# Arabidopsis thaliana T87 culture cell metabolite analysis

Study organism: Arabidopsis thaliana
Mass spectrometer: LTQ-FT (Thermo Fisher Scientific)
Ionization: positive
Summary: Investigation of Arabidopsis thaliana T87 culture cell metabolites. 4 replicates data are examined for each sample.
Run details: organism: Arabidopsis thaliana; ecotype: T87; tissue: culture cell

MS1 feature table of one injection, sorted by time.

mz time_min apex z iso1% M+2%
249.206 25.47 3.0e4 - - -
1242.193 25.47 2.0e4 - - -
392.464 25.47 7.3e3 - - -
1072.405 25.51 1.1e4 - - -
294.261 25.52 1.5e4 - - -
755.361 25.55 2.6e4 2 63 -
1117.974 25.55 2.1e4 - - -
944.355 25.55 1.7e4 - - -
931.146 25.55 1.5e4 - - -
374.141 25.55 1.0e4 - - -
953.426 25.55 1.0e4 - - -
252.216 25.57 1.4e4 - - -
224.185 25.57 7.8e3 - - -
1241.417 25.60 3.0e4 - - -
271.188 25.61 3.2e4 - - -
589.193 25.63 4.2e4 1 34 -
223.489 25.64 9.3e3 - - -
730.280 25.66 3.1e4 - - -
224.185 25.66 1.4e4 - - -
769.269 25.67 2.1e4 - - -
617.262 25.67 1.8e4 - - -
1027.976 25.67 1.8e4 - - -
503.192 25.69 2.6e4 - - -
1345.408 25.69 1.9e4 - - -
784.246 25.69 1.9e4 - - -
1223.579 25.69 1.8e4 - - -
1467.092 25.70 3.1e4 1 125 -
538.229 25.70 2.1e4 - - -
1223.411 25.70 1.5e4 - - -
764.314 25.72 4.0e4 1 56 -
1467.292 25.72 3.8e4 1 89 -
1174.829 25.72 2.4e4 - - -
1468.492 25.73 2.1e4 - - -
252.217 25.73 2.0e4 - - -
729.255 25.73 1.2e4 - - -
609.219 25.75 2.0e4 - - -
764.291 25.75 6.3e3 - - -
944.356 25.77 1.2e4 - - -
1174.689 25.78 2.7e4 - - -
975.163 25.78 2.2e4 - - -
626.245 25.78 1.2e4 - - -
1256.723 25.80 1.8e4 - - -
543.184 25.80 1.3e4 - - -
1256.009 25.81 2.7e4 - - -
252.217 25.81 1.7e4 - - -
1256.578 25.83 3.4e4 - - -
1099.256 25.83 3.0e4 - - -
1099.381 25.83 3.0e4 - - -
890.323 25.84 2.6e4 - - -
781.330 25.84 2.5e4 1 55 -
266.233 25.84 1.8e4 - - -
249.207 25.86 2.3e4 - - -
1256.291 25.87 3.6e4 - - -
1256.435 25.87 3.5e4 - - -
1307.023 25.89 3.4e4 2 167 -
1046.016 25.89 2.4e4 - - -
1099.755 25.89 2.1e4 - - -
1255.865 25.89 1.8e4 - - -
224.186 25.89 9.9e3 - - -
1162.131 25.90 3.4e4 - - -
1256.147 25.90 3.4e4 - - -
1493.740 25.90 3.0e4 - - -
1307.901 25.92 3.8e4 - - -
1161.911 25.92 2.4e4 - - -
1494.458 25.92 2.3e4 - - -
1163.909 25.92 1.5e4 3 199 -
1099.882 25.92 1.2e4 - - -
1307.321 25.92 8.7e3 - - -
1162.353 25.93 3.9e4 - - -
1046.116 25.93 3.2e4 - - -
1494.170 25.93 3.2e4 - - -
1494.316 25.93 3.2e4 - - -
1099.632 25.93 2.2e4 - - -
1256.865 25.93 2.2e4 - - -
1162.688 25.93 2.2e4 - - -
1046.520 25.93 2.0e4 - - -
1099.506 25.93 1.8e4 - - -
1162.799 25.93 1.7e4 - - -
1493.884 25.95 4.3e4 - - -
1162.463 25.95 2.7e4 - - -
1045.820 25.95 2.0e4 2 113 -
1307.775 25.97 3.4e4 - - -
1045.916 25.97 3.3e4 - - -
271.188 25.97 3.0e4 - - -
1162.571 25.97 2.4e4 - - -
1310.024 25.98 2.7e4 - - -
1493.607 25.98 1.8e4 - - -
1164.356 25.98 1.5e4 - - -
250.209 25.98 1.0e4 - - -
1162.014 26.01 2.5e4 - - -
1182.693 26.03 2.8e4 - - -
266.232 26.04 4.0e4 - - -
1163.795 26.04 1.6e4 - - -
490.229 26.04 1.5e4 - - -
1182.315 26.06 4.4e4 - - -
624.230 26.06 1.4e4 - - -
764.315 26.06 1.0e4 - - -
1182.567 26.07 3.0e4 - - -
729.277 26.07 1.9e4 - - -
1350.791 26.09 4.4e4 - - -
1351.219 26.10 3.7e4 - - -
1350.505 26.10 3.0e4 - - -
1182.818 26.10 1.6e4 - - -
391.285 26.10 8.1e3 - - -
1182.067 26.12 3.9e4 - - -
1182.190 26.12 3.3e4 - - -
1351.361 26.12 3.1e4 - - -
841.514 26.12 1.4e4 - - -
295.267 26.12 1.0e4 - - -
1181.943 26.13 3.9e4 2 92 -
1351.077 26.15 4.4e4 - - -
1350.647 26.15 3.1e4 - - -
535.182 26.15 1.0e4 - - -
1181.815 26.16 3.7e4 - - -
295.268 26.20 1.3e4 - - -
249.206 26.21 4.1e4 - - -
1181.692 26.21 1.5e4 - - -
915.239 26.23 3.5e4 - - -
1350.933 26.24 3.4e4 - - -
776.661 26.24 2.6e4 - - -
1121.294 26.24 1.9e4 - - -
890.149 26.24 1.5e4 - - -
861.285 26.24 1.5e4 - - -
1228.974 26.27 1.9e4 - - -
919.743 26.27 1.3e4 - - -
795.604 26.30 4.6e4 - - -
783.248 26.30 1.6e4 - - -
223.493 26.32 1.5e4 - - -
223.490 26.32 8.7e3 - - -
778.293 26.33 3.6e4 1 45 -
539.229 26.33 2.1e4 - - -
519.186 26.33 2.0e4 - - -
271.189 26.33 1.9e4 - - -
252.216 26.33 1.5e4 - - -
723.264 26.33 1.4e4 - - -
294.265 26.35 3.8e4 - - -
901.579 26.36 4.5e4 - - -
718.308 26.36 3.5e4 1 48 -
813.715 26.38 4.1e4 - - -
824.313 26.38 2.2e4 - - -
650.224 26.38 1.2e4 - - -
249.206 26.41 3.8e4 - - -
734.392 26.41 3.5e4 - - -
919.617 26.41 2.4e4 - - -
1264.631 26.41 1.8e4 - - -
1120.006 26.46 1.9e4 - - -
933.170 26.49 2.6e4 3 108 -
933.671 26.49 2.5e4 3 93 -
733.870 26.49 8.8e3 - - -
252.217 26.50 1.4e4 - - -
294.265 26.52 3.6e4 - - -
1044.629 26.52 2.0e4 - - -
933.335 26.53 2.5e4 - - -
778.293 26.55 3.6e4 - - -
604.240 26.55 2.1e4 - - -
528.209 26.55 2.0e4 - - -
551.192 26.55 1.0e4 - - -
877.329 26.61 1.4e4 - - -
698.246 26.63 1.9e4 - - -
628.240 26.64 2.8e4 - - -
932.539 26.64 1.8e4 - - -
650.225 26.64 1.6e4 - - -
680.235 26.67 2.3e4 - - -
1038.865 26.69 3.5e4 - - -
223.491 26.69 1.2e4 - - -
989.443 26.70 3.1e4 - - -
866.098 26.70 2.2e4 - - -
1039.013 26.73 3.8e4 - - -
1498.037 26.73 1.6e4 - - -
944.606 26.75 2.5e4 - - -
252.216 26.75 1.6e4 - - -
294.264 26.76 4.2e4 1 24 -
866.014 26.76 3.0e4 - - -
1165.471 26.76 1.5e4 - - -
249.206 26.78 4.0e4 - - -
1160.396 26.78 1.3e4 - - -
681.236 26.79 8.5e3 - - -
1019.356 26.81 3.4e4 1 53 -
718.308 26.81 1.6e4 - - -
223.489 26.81 1.2e4 - - -
716.293 26.82 3.0e4 - - -
823.301 26.82 2.3e4 - - -
1001.385 26.82 2.2e4 - - -
945.469 26.84 2.1e4 - - -
1061.639 26.84 1.7e4 - - -
698.246 26.87 3.1e4 - - -
822.298 26.87 2.8e4 - - -
903.536 26.90 2.6e4 - - -
898.748 26.90 2.4e4 - - -
778.289 26.92 1.1e4 - - -
295.267 26.92 1.0e4 - - -
1078.745 26.93 2.8e4 - - -
938.127 26.93 2.0e4 - - -
1018.287 26.96 2.4e4 - - -
989.491 26.96 2.0e4 - - -
1018.540 26.96 1.8e4 - - -
953.425 27.00 1.9e4 - - -
224.185 27.02 1.1e4 - - -
1027.331 27.04 2.1e4 - - -
937.910 27.04 1.7e4 - - -
